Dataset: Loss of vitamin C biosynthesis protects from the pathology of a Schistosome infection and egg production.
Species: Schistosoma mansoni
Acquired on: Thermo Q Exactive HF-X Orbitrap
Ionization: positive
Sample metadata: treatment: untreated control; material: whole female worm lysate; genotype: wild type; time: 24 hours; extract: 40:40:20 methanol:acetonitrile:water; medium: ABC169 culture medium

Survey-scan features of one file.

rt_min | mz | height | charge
1.10 | 109.101 | 5.3e7 | 1
1.10 | 404.205 | 2.0e7 | 1
1.10 | 388.182 | 1.4e7 | 1
1.10 | 540.424 | 1.0e7 | 1
1.10 | 663.451 | 8.9e6 | 1
1.10 | 81.070 | 8.0e6 | -
1.10 | 269.174 | 6.7e6 | -
1.10 | 118.065 | 6.6e6 | -
1.10 | 388.195 | 6.5e6 | -
1.10 | 111.080 | 4.7e6 | -
1.10 | 115.075 | 4.6e6 | -
1.10 | 121.101 | 4.5e6 | -
1.10 | 85.065 | 4.1e6 | -
1.10 | 113.059 | 3.7e6 | -
1.10 | 286.200 | 3.6e6 | -
1.10 | 536.163 | 3.5e6 | -
1.10 | 137.095 | 3.5e6 | -
1.10 | 512.414 | 3.3e6 | -
1.10 | 369.182 | 3.1e6 | -
1.10 | 331.129 | 2.9e6 | -
1.10 | 135.116 | 2.9e6 | -
1.10 | 99.044 | 2.8e6 | -
1.10 | 139.111 | 2.6e6 | -
1.12 | 430.243 | 3.7e8 | 1
1.12 | 330.226 | 6.5e7 | 1
1.12 | 599.388 | 8.7e6 | 1
1.12 | 300.198 | 8.5e6 | 2
1.12 | 195.137 | 8.0e6 | -
1.12 | 506.190 | 7.9e6 | 1
1.12 | 440.408 | 6.5e6 | 1
1.12 | 376.258 | 6.5e6 | 1
1.12 | 444.221 | 5.7e6 | -
1.12 | 585.336 | 5.5e6 | 1
1.12 | 399.249 | 5.3e6 | 1
1.12 | 127.111 | 4.9e6 | -
1.12 | 440.356 | 4.5e6 | -
1.12 | 357.213 | 4.4e6 | -
1.12 | 713.419 | 4.4e6 | 1
1.12 | 209.153 | 4.2e6 | -
1.12 | 425.134 | 4.1e6 | -
1.12 | 125.096 | 3.8e6 | -
1.12 | 460.149 | 3.8e6 | -
1.12 | 358.221 | 3.4e6 | -
1.12 | 488.247 | 3.3e6 | 1
1.12 | 468.388 | 3.3e6 | 1
1.12 | 308.279 | 3.2e6 | -
1.12 | 155.106 | 3.1e6 | -
1.12 | 424.362 | 2.9e6 | -
1.12 | 600.465 | 2.8e6 | -
1.12 | 618.403 | 2.8e6 | -
1.12 | 576.409 | 2.8e6 | -
1.12 | 532.382 | 2.8e6 | -
1.12 | 490.263 | 2.7e6 | -
1.12 | 499.372 | 2.7e6 | -
1.12 | 230.174 | 2.7e6 | -
1.12 | 250.190 | 2.6e6 | -
1.12 | 409.160 | 2.6e6 | -
1.12 | 620.435 | 2.6e6 | -
1.12 | 644.492 | 2.6e6 | -
1.14 | 316.211 | 9.7e8 | 1
1.14 | 782.568 | 1.8e8 | -
1.14 | 806.567 | 5.9e7 | 1
1.14 | 254.174 | 5.1e7 | 1
1.14 | 834.598 | 2.7e7 | 1
1.14 | 300.179 | 1.8e7 | 1
1.14 | 424.319 | 1.7e7 | 1
1.14 | 102.091 | 1.5e7 | -
1.14 | 780.551 | 1.2e7 | -
1.14 | 132.101 | 9.8e6 | -
1.14 | 243.182 | 9.3e6 | 2
1.14 | 471.305 | 8.2e6 | 1
1.14 | 554.440 | 7.0e6 | 1
1.14 | 118.086 | 6.9e6 | -
1.14 | 374.216 | 5.5e6 | -
1.14 | 335.278 | 5.4e6 | -
1.14 | 84.081 | 5.4e6 | -
1.14 | 830.567 | 5.2e6 | 1
1.14 | 858.599 | 5.2e6 | 1
1.14 | 862.630 | 5.1e6 | 1
1.14 | 341.148 | 5.0e6 | -
1.14 | 352.305 | 4.8e6 | -
1.14 | 860.614 | 4.8e6 | 1
1.14 | 268.262 | 4.6e6 | -
1.14 | 291.252 | 4.3e6 | -
1.14 | 396.331 | 4.0e6 | -
1.14 | 568.455 | 3.9e6 | -
1.14 | 768.552 | 3.7e6 | -
1.14 | 226.216 | 2.9e6 | -
1.14 | 199.132 | 2.8e6 | -
1.14 | 794.603 | 2.7e6 | 1
1.14 | 856.582 | 2.7e6 | -
1.14 | 225.373 | 2.7e6 | -
1.16 | 808.583 | 5.7e7 | 1
1.16 | 416.226 | 2.2e7 | 1
1.16 | 832.582 | 1.3e7 | 1
1.16 | 367.164 | 1.2e7 | 1
1.16 | 284.206 | 1.1e7 | -
1.16 | 184.169 | 9.8e6 | -
1.16 | 796.583 | 5.2e6 | 1
1.16 | 804.549 | 4.8e6 | 1
1.16 | 768.587 | 4.0e6 | -
1.16 | 245.135 | 3.8e6 | -
1.16 | 99.080 | 3.7e6 | -
1.17 | 240.180 | 6.9e7 | 1
1.17 | 836.614 | 2.1e7 | 1
1.17 | 485.357 | 7.4e6 | -
1.17 | 223.153 | 6.9e6 | -
1.17 | 376.232 | 4.5e6 | -
1.17 | 211.132 | 3.3e6 | -
1.19 | 810.598 | 9.4e7 | 1
1.19 | 783.571 | 7.7e7 | 1
1.19 | 786.598 | 2.8e7 | 1
1.19 | 758.567 | 2.5e7 | 1
1.19 | 732.551 | 2.0e7 | 1
1.19 | 838.629 | 1.1e7 | 1
1.19 | 706.535 | 7.0e6 | 1
1.19 | 316.319 | 6.9e6 | 1
1.19 | 212.200 | 6.9e6 | -
1.19 | 781.555 | 6.3e6 | -
1.19 | 283.117 | 5.6e6 | 1
1.19 | 735.571 | 4.0e6 | -
1.19 | 302.158 | 3.6e6 | -
1.21 | 760.583 | 6.7e7 | 1
1.21 | 744.587 | 5.7e6 | 1
1.21 | 746.602 | 5.4e6 | 1
1.21 | 388.231 | 3.3e6 | -
1.21 | 251.185 | 3.2e6 | -
1.21 | 109.064 | 2.8e6 | -
1.21 | 401.158 | 2.7e6 | -
1.23 | 216.122 | 1.3e7 | 1
1.23 | 788.613 | 1.1e7 | 1
1.23 | 746.567 | 5.1e6 | -
1.23 | 166.088 | 4.6e6 | -
1.23 | 202.107 | 3.7e6 | -
1.23 | 718.572 | 2.8e6 | 1
1.23 | 244.190 | 2.7e6 | -
1.25 | 166.089 | 8.1e6 | -
1.25 | 734.566 | 7.9e6 | -
1.25 | 255.158 | 5.6e6 | -
1.25 | 186.112 | 4.3e6 | -
1.25 | 142.122 | 3.7e6 | -
1.27 | 288.288 | 1.6e7 | -
1.27 | 701.557 | 1.3e7 | 1
1.27 | 520.331 | 5.2e6 | -
1.27 | 165.031 | 4.7e6 | -
1.27 | 244.154 | 3.8e6 | -
1.27 | 209.138 | 3.4e6 | -
1.27 | 783.634 | 3.3e6 | -
1.27 | 564.357 | 3.2e6 | -
1.27 | 729.588 | 2.9e6 | 1
1.27 | 144.101 | 2.8e6 | -
1.27 | 608.462 | 2.7e6 | -
1.27 | 602.372 | 2.6e6 | -
1.29 | 166.086 | 5.6e8 | 1
1.29 | 128.107 | 1.5e8 | -
1.29 | 216.195 | 3.3e7 | -
1.29 | 230.247 | 2.9e7 | -
1.29 | 207.112 | 2.0e7 | 1
1.29 | 258.278 | 1.8e7 | -
1.29 | 344.227 | 1.6e7 | -
1.29 | 432.279 | 1.1e7 | -
1.29 | 388.253 | 1.1e7 | -
1.29 | 508.374 | 1.1e7 | 1
1.29 | 476.305 | 8.6e6 | -
1.29 | 300.200 | 8.5e6 | -
1.29 | 184.073 | 7.7e6 | -
1.29 | 156.138 | 6.1e6 | -
1.29 | 158.117 | 5.9e6 | -
1.29 | 578.416 | 4.6e6 | 1
1.29 | 170.117 | 4.5e6 | -
1.29 | 703.573 | 4.4e6 | 1
1.29 | 755.604 | 4.0e6 | 1
1.29 | 675.541 | 3.7e6 | 1
1.29 | 506.359 | 3.5e6 | -
1.29 | 253.164 | 3.3e6 | -
1.29 | 606.447 | 2.7e6 | -
1.29 | 86.096 | 2.7e6 | -
1.31 | 524.370 | 2.3e8 | 1
1.31 | 496.338 | 2.0e8 | 1
1.31 | 522.354 | 6.1e7 | 1
1.31 | 138.054 | 3.4e7 | 1
1.31 | 160.042 | 3.1e7 | -
1.31 | 550.384 | 2.2e7 | 1
1.31 | 140.106 | 2.1e7 | -
1.31 | 335.105 | 2.0e7 | 1
1.31 | 239.148 | 1.9e7 | -
1.31 | 544.338 | 1.2e7 | -
1.31 | 176.070 | 1.2e7 | -
1.31 | 520.338 | 1.1e7 | 1
1.31 | 438.296 | 1.1e7 | -
1.31 | 548.369 | 9.5e6 | 1
1.31 | 172.132 | 8.5e6 | -
1.31 | 480.344 | 8.1e6 | -
1.31 | 195.122 | 7.6e6 | -
1.31 | 482.323 | 7.6e6 | 1
1.31 | 482.358 | 7.4e6 | 1
1.31 | 572.369 | 7.2e6 | 1
1.31 | 570.354 | 6.5e6 | -
1.31 | 111.116 | 6.2e6 | -
1.31 | 510.354 | 5.8e6 | -
1.31 | 552.400 | 5.5e6 | -
1.31 | 466.327 | 4.6e6 | -
1.31 | 568.338 | 4.0e6 | -
1.31 | 464.311 | 3.6e6 | -
1.31 | 98.984 | 3.2e6 | -
1.31 | 840.573 | 3.1e6 | 1
1.31 | 494.323 | 3.0e6 | -
1.31 | 508.338 | 2.9e6 | -
1.32 | 341.304 | 1.8e7 | -
1.32 | 302.195 | 9.7e6 | 1
1.36 | 104.070 | 3.8e6 | -
1.38 | 123.055 | 4.2e7 | 1
1.38 | 171.112 | 3.5e6 | -
1.42 | 235.118 | 4.1e6 | 1
1.51 | 123.055 | 2.2e7 | -
1.53 | 134.117 | 3.2e6 | -
1.59 | 118.086 | 2.1e7 | -
1.74 | 167.089 | 6.8e6 | -
1.74 | 138.054 | 6.2e6 | -
1.76 | 118.086 | 2.2e8 | -
1.80 | 74.060 | 3.4e6 | -
1.82 | 116.070 | 3.2e6 | -
1.85 | 118.086 | 3.6e8 | -
1.85 | 128.107 | 6.2e7 | -
1.87 | 235.164 | 4.3e6 | 1
1.87 | 156.042 | 4.1e6 | -
1.87 | 104.107 | 2.6e6 | -
1.89 | 128.107 | 9.6e7 | 1
1.89 | 212.095 | 3.2e7 | -
1.89 | 140.068 | 7.9e6 | 1
1.89 | 144.982 | 6.6e6 | -
1.89 | 216.195 | 5.3e6 | -
1.89 | 127.123 | 4.2e6 | -
1.89 | 118.110 | 2.7e6 | -
1.97 | 123.055 | 2.4e7 | -
2.04 | 118.086 | 4.3e8 | 1
2.04 | 123.055 | 4.1e7 | -
2.04 | 132.101 | 7.6e6 | -
2.14 | 127.123 | 4.1e6 | -
2.16 | 118.086 | 3.5e8 | -
2.16 | 146.980 | 5.6e6 | -
2.25 | 144.982 | 2.4e7 | -
2.27 | 118.086 | 3.4e8 | 1
2.27 | 119.089 | 1.7e7 | 1
2.27 | 127.123 | 3.9e6 | -
2.27 | 79.990 | 2.7e6 | -
2.33 | 144.982 | 2.7e7 | 1
2.40 | 118.086 | 3.0e8 | -
2.42 | 144.982 | 3.0e7 | -
2.44 | 146.980 | 1.1e7 | -
2.57 | 144.982 | 2.0e7 | -
2.57 | 132.101 | 9.2e6 | -
2.57 | 127.123 | 3.6e6 | 1
2.59 | 118.086 | 3.0e8 | 1
2.59 | 123.055 | 5.6e7 | -
2.59 | 88.075 | 4.9e6 | -
2.67 | 144.982 | 2.1e7 | -
2.67 | 243.206 | 1.4e7 | 1
2.71 | 282.279 | 4.4e7 | 1
2.71 | 272.185 | 2.6e7 | 1
2.71 | 300.289 | 2.6e7 | 1
2.71 | 280.262 | 9.7e6 | 1
2.71 | 298.273 | 6.3e6 | 1
2.71 | 230.247 | 5.3e6 | 1
2.71 | 242.283 | 5.0e6 | 1
2.71 | 423.429 | 4.5e6 | 1
2.71 | 120.080 | 2.8e6 | -
2.72 | 123.055 | 1.1e8 | 1
2.72 | 395.398 | 2.6e7 | 1
2.72 | 124.087 | 8.6e6 | -
2.72 | 208.154 | 8.5e6 | 1
2.72 | 701.556 | 5.1e6 | 1
2.74 | 524.370 | 3.0e8 | 1
2.74 | 118.086 | 2.6e8 | -
2.74 | 522.354 | 8.7e7 | 1
2.74 | 131.118 | 3.4e7 | 1
2.74 | 550.385 | 2.6e7 | 1
2.74 | 86.096 | 1.6e7 | -
2.74 | 544.338 | 1.4e7 | 1
2.74 | 326.377 | 9.3e6 | 1
2.74 | 480.343 | 8.4e6 | 1
2.74 | 548.369 | 8.3e6 | 1
2.74 | 508.374 | 7.9e6 | 1
2.74 | 510.354 | 7.1e6 | 1
2.74 | 546.353 | 6.8e6 | 1
2.74 | 552.401 | 6.6e6 | 1
2.74 | 572.369 | 5.6e6 | 1
2.74 | 570.354 | 4.3e6 | 1
2.74 | 184.073 | 4.1e6 | -
2.74 | 1019.700 | 3.7e6 | -
2.74 | 160.042 | 3.6e6 | -
2.74 | 578.416 | 3.5e6 | 1
2.74 | 335.105 | 3.5e6 | 1
2.74 | 721.583 | 3.1e6 | 1
2.74 | 568.338 | 3.0e6 | 1
2.74 | 436.353 | 2.7e6 | -
2.74 | 506.358 | 2.6e6 | 1
2.76 | 123.055 | 2.5e8 | 1
2.76 | 496.339 | 2.5e8 | 1
2.76 | 202.180 | 2.6e7 | 1
2.76 | 520.338 | 1.4e7 | 1
2.76 | 482.359 | 1.0e7 | 1
2.76 | 494.323 | 3.6e6 | 1
2.76 | 510.390 | 3.6e6 | 1
2.78 | 438.297 | 2.4e7 | 1
2.78 | 482.323 | 1.8e7 | 1
2.78 | 466.328 | 7.5e6 | 1
2.78 | 464.312 | 6.2e6 | 1
2.78 | 508.338 | 4.1e6 | 1
2.78 | 454.292 | 3.2e6 | 1
2.80 | 328.138 | 3.7e6 | 1
2.80 | 118.083 | 2.7e6 | -
2.82 | 118.110 | 3.0e6 | -
2.82 | 167.092 | 2.7e6 | -
2.87 | 118.086 | 4.7e8 | -
2.89 | 235.119 | 7.3e7 | 1
2.89 | 251.149 | 3.2e6 | 1
2.91 | 118.083 | 2.6e6 | -
2.93 | 118.062 | 2.7e6 | -
2.93 | 118.109 | 2.7e6 | -
3.03 | 118.086 | 5.2e8 | 1
3.03 | 127.123 | 2.8e6 | -
3.08 | 118.086 | 5.2e8 | 1
3.08 | 212.095 | 2.8e7 | -
3.08 | 156.042 | 5.0e6 | -
3.12 | 118.062 | 3.3e6 | 1
3.14 | 214.252 | 3.5e6 | 1
3.16 | 118.086 | 5.1e8 | -
3.16 | 178.122 | 2.8e6 | -
3.20 | 332.330 | 7.5e6 | -
3.25 | 355.062 | 3.4e6 | 1
3.27 | 272.294 | 3.3e6 | 1
3.29 | 118.086 | 5.9e8 | 1
3.33 | 166.086 | 6.4e6 | -
3.35 | 118.062 | 3.9e6 | -
3.37 | 118.110 | 3.3e6 | -
3.39 | 156.042 | 7.8e6 | 1
3.40 | 119.089 | 3.2e7 | -
3.40 | 235.165 | 2.0e7 | 1
3.40 | 284.330 | 1.2e7 | -
3.40 | 304.299 | 1.2e7 | 1
3.40 | 244.263 | 1.1e7 | 1
3.40 | 140.068 | 1.1e7 | -
3.40 | 583.322 | 5.3e6 | 1
3.40 | 341.304 | 4.4e6 | 1
3.40 | 118.110 | 2.8e6 | -
3.40 | 601.332 | 2.6e6 | 1
3.42 | 74.096 | 4.7e6 | -
3.46 | 166.086 | 4.9e6 | -
3.48 | 118.086 | 5.2e8 | -
3.52 | 156.042 | 8.3e6 | -
3.65 | 119.089 | 1.6e7 | -
3.75 | 102.091 | 2.8e6 | -
3.77 | 118.086 | 3.0e8 | -
3.79 | 202.180 | 1.1e8 | 1
3.80 | 118.086 | 3.7e8 | -
3.88 | 239.175 | 2.7e6 | 1
3.90 | 118.086 | 3.9e8 | -
3.96 | 118.062 | 2.8e6 | -
3.98 | 150.112 | 2.1e7 | 1
3.98 | 156.042 | 1.0e7 | -
4.01 | 119.089 | 2.0e7 | -
4.01 | 118.110 | 2.8e6 | -
4.07 | 206.117 | 4.5e6 | 1
4.09 | 118.062 | 3.1e6 | -
4.13 | 118.086 | 6.1e8 | -
4.13 | 140.068 | 3.4e7 | -
4.15 | 134.117 | 6.5e6 | -
4.17 | 83.060 | 6.9e6 | -
4.21 | 118.086 | 5.8e8 | 1
4.24 | 134.117 | 7.3e6 | 1
4.24 | 74.096 | 3.5e6 | -
4.26 | 118.110 | 4.1e6 | -
4.30 | 118.083 | 4.0e6 | -
4.34 | 118.086 | 6.2e8 | 1
4.36 | 114.066 | 1.3e7 | 1
4.44 | 118.086 | 6.8e8 | -
4.44 | 83.060 | 6.3e6 | -
4.44 | 176.139 | 4.9e6 | -
4.47 | 74.096 | 4.6e6 | 1
4.49 | 118.086 | 6.1e8 | -
4.51 | 156.042 | 2.1e7 | -
4.55 | 118.063 | 3.5e6 | -
4.59 | 118.086 | 7.7e8 | -
4.59 | 140.068 | 3.6e7 | -
4.59 | 156.042 | 2.5e7 | -
4.64 | 118.110 | 4.4e6 | -
4.70 | 118.086 | 8.0e8 | -
4.80 | 118.086 | 9.2e8 | 1
4.85 | 120.081 | 2.1e7 | -
4.87 | 118.086 | 9.5e8 | -
4.87 | 176.139 | 8.9e6 | -
4.91 | 118.110 | 6.5e6 | -
4.95 | 118.088 | 2.6e7 | -
4.97 | 119.089 | 6.7e7 | 1
5.03 | 118.086 | 1.8e9 | 1
5.03 | 166.086 | 1.2e8 | 1
5.03 | 119.089 | 9.9e7 | -
5.03 | 103.054 | 5.0e6 | 1
5.04 | 140.068 | 7.0e7 | -
